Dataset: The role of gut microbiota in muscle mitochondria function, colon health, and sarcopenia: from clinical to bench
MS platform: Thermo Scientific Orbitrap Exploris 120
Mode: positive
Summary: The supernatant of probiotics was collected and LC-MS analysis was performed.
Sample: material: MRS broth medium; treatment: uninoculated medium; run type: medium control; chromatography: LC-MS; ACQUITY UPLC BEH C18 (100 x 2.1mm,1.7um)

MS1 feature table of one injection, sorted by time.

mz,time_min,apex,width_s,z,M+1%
641.1,1.22,1.0e6,18,-,-
75.0,1.22,1.0e6,7,-,-
973.1,1.22,1.0e6,7,-,-
887.1,1.22,9.1e5,7,-,-
626.1,1.22,8.7e5,2,-,-
101.7,1.22,7.8e5,8,-,-
120.1,1.22,7.8e5,4,-,-
684.1,1.22,7.8e5,2,-,-
933.5,1.22,6.7e5,6,-,-
944.2,1.22,5.3e5,12,-,-
369.2,1.22,5.2e5,7,-,-
757.5,1.22,5.2e5,5,-,-
675.4,1.23,6.5e6,17,-,-
659.4,1.23,3.1e6,7,-,-
659.1,1.23,3.1e6,15,-,-
666.1,1.23,2.6e6,13,-,-
630.1,1.23,2.2e6,10,-,-
377.7,1.23,2.0e6,11,-,-
627.4,1.23,1.9e6,15,-,-
226.1,1.23,1.7e6,5,-,-
930.6,1.23,1.5e6,8,-,-
390.7,1.23,1.2e6,9,-,-
894.6,1.23,1.1e6,7,-,-
181.1,1.23,1.1e6,8,-,-
478.8,1.23,1.1e6,14,-,-
940.6,1.23,1.0e6,4,-,-
613.1,1.23,9.6e5,10,-,-
951.6,1.23,9.2e5,15,1,91
479.8,1.23,8.5e5,7,-,-
618.1,1.23,8.5e5,11,-,-
626.4,1.23,8.2e5,12,-,-
908.1,1.23,7.0e5,11,-,-
989.1,1.23,6.2e5,7,-,-
801.5,1.24,6.2e5,9,-,-
929.3,1.24,5.9e5,6,-,-
89.1,1.25,5.2e6,3,-,-
916.1,1.26,2.6e6,4,-,-
690.5,1.26,1.9e6,10,-,-
642.1,1.26,1.4e6,14,-,-
945.3,1.26,1.1e6,10,-,-
